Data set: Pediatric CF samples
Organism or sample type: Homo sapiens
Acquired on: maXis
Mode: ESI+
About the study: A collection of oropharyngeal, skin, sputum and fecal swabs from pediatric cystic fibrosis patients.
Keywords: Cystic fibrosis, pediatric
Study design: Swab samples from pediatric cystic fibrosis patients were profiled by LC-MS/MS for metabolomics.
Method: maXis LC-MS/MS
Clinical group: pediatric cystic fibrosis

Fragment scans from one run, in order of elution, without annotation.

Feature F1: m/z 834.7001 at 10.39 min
(133.0851 57)
(307.2581 46)
(309.2779 999)
(310.2823 166)
(337.1005 65)
(353.3055 57)
(365.1333 65)
(519.3995 47)
(832.5819 38)
(834.7023 152)

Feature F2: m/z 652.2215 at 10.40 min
(337.1025 999)
(338.1086 239)
(339.1061 32)
(649.5352 21)
(650.5211 21)

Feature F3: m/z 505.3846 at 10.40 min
(95.0897 72)
(181.0880 60)
(184.8920 87)
(190.0164 77)
(203.1787 60)
(283.2582 59)
(311.2459 64)
(503.3644 56)
(503.4064 88)
(505.3830 999)

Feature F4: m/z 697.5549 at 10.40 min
(89.0519 37)
(262.2521 68)
(309.2719 60)
(311.2930 76)
(339.2871 37)
(387.2415 38)
(417.2202 37)
(657.4316 39)
(695.5434 766)
(697.5557 999)

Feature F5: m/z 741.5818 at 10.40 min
(177.1117 82)
(309.2753 174)
(337.1057 106)
(459.3030 55)
(674.4849 57)
(737.5236 62)
(738.5836 58)
(739.5128 99)
(739.5670 515)
(741.5756 999)

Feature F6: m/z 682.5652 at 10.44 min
(137.1327 35)
(199.1678 137)
(337.1022 296)
(338.1055 65)
(365.1356 889)
(366.1383 374)
(367.1409 51)
(679.6003 49)
(680.5529 49)
(682.5653 999)

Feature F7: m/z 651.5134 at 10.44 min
(227.1998 24)
(337.1035 999)
(338.1068 180)
(339.1064 31)
(649.4930 80)
(649.5379 72)
(651.5124 375)

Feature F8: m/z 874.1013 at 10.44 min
(117.0903 397)
(175.1309 582)
(186.1228 472)
(273.1872 425)
(505.3301 510)
(679.4555 426)
(871.1192 686)
(871.6241 931)
(872.1305 431)
(874.1068 999)

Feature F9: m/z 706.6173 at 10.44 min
(283.2618 999)
(284.2638 168)
(309.2772 66)
(310.2767 126)
(311.2906 57)
(365.1342 973)
(366.1360 116)
(703.4750 50)
(703.5057 93)
(704.5080 62)

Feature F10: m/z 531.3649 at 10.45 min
(157.0980 43)
(175.1046 52)
(185.1521 79)
(225.1594 45)
(261.1616 50)
(377.3156 58)
(405.2348 53)
(475.3487 46)
(529.3817 53)
(531.3630 999)

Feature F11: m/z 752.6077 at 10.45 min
(221.1336 77)
(283.2736 70)
(311.2971 188)
(337.1044 92)
(497.3618 88)
(726.1472 66)
(749.5258 122)
(750.5402 70)
(750.6033 76)
(752.6046 999)

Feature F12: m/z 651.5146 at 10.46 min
(133.0870 22)
(307.2615 21)
(337.1021 999)
(338.1067 163)
(649.4833 67)
(649.5310 113)
(651.5140 315)

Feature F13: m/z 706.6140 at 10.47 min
(227.2045 60)
(283.2610 999)
(284.2684 127)
(309.2751 190)
(310.2818 195)
(311.2916 143)
(365.1330 963)
(366.1371 183)
(704.5004 62)
(706.6104 68)

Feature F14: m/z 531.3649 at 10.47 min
(121.1017 78)
(139.1165 74)
(171.1345 74)
(185.1547 353)
(199.1653 76)
(211.1543 92)
(375.2804 131)
(529.3660 170)
(529.4101 99)
(531.3589 999)

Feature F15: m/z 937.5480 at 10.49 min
(217.1152 35)
(307.2617 38)
(413.0397 35)
(525.1591 54)
(870.6157 35)
(882.4848 36)
(933.7311 44)
(935.5299 297)
(935.7356 53)
(937.5458 999)

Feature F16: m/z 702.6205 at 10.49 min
(226.9546 37)
(283.2595 252)
(307.2607 72)
(309.2777 999)
(310.2841 173)
(311.2915 217)
(365.1317 51)
(699.4729 40)
(699.5629 97)
(700.5717 42)

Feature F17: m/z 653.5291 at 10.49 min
(337.1023 999)
(338.1051 248)
(339.1061 46)
(651.5209 224)
(653.5297 273)

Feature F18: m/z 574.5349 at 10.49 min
(110.0335 76)
(175.1635 82)
(255.2250 100)
(261.1060 121)
(283.2609 999)
(284.2616 127)
(299.2849 91)
(319.1896 102)
(320.1909 92)
(337.0958 166)

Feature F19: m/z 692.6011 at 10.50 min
(195.1232 666)
(307.2585 388)
(323.2563 407)
(325.2750 764)
(333.1871 390)
(343.2798 599)
(377.3232 999)
(399.3106 421)
(689.4647 600)
(689.4971 619)

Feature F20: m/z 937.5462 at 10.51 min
(283.2641 32)
(307.2575 68)
(396.0225 28)
(414.0397 51)
(415.0391 22)
(469.1016 25)
(525.1519 35)
(935.5306 399)
(935.6793 29)
(937.5488 999)

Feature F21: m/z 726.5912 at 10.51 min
(199.1699 45)
(200.1722 45)
(284.2621 59)
(389.2559 52)
(447.2948 49)
(505.3244 65)
(563.3795 59)
(621.4199 73)
(724.5955 46)
(726.5923 999)

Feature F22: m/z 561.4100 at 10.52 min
(135.1190 67)
(168.1092 71)
(227.1998 62)
(255.2307 133)
(269.2446 206)
(277.1389 67)
(559.4048 149)
(559.5124 500)
(559.5743 95)
(561.4093 999)

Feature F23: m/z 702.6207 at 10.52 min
(133.0865 48)
(163.0703 50)
(283.2580 153)
(309.2768 999)
(310.2820 268)
(311.2930 82)
(365.1364 180)
(417.2204 82)
(699.4932 52)
(699.5457 97)

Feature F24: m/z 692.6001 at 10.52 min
(133.0856 394)
(177.1132 327)
(195.1202 999)
(325.2750 533)
(341.2661 307)
(377.3220 655)
(673.4730 309)
(689.5009 572)
(690.4529 373)
(690.4874 406)

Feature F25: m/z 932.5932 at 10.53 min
(395.0228 999)
(411.0116 293)
(413.0350 606)
(467.0841 254)
(469.0984 784)
(525.1579 887)
(526.1624 259)
(581.2264 194)
(655.2945 268)
(711.3547 283)

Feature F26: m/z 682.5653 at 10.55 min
(199.1676 97)
(293.2085 36)
(337.1033 510)
(338.1061 145)
(339.1104 49)
(365.1354 910)
(366.1359 503)
(429.0814 41)
(679.5186 64)
(682.5679 999)

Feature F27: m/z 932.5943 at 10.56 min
(393.0074 234)
(395.0232 447)
(411.0164 431)
(413.0329 999)
(467.0848 350)
(469.0967 787)
(523.1386 220)
(525.1610 592)
(581.2254 386)
(655.2984 219)

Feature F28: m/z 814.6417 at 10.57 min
(117.0926 188)
(175.1319 170)
(283.2614 177)
(365.1300 121)
(531.4152 142)
(634.5720 627)
(635.5875 301)
(652.5822 248)
(812.6168 230)
(814.6499 999)

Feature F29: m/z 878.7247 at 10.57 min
(117.0899 92)
(177.1069 74)
(309.2768 999)
(310.2834 295)
(561.4122 267)
(562.4148 119)
(874.1104 91)
(874.5970 209)
(875.1091 266)
(878.7234 226)

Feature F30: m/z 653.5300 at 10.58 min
(337.1033 999)
(338.1060 227)
(339.1083 65)
(650.5253 24)
(651.4662 34)
(651.5154 135)
(653.5286 280)
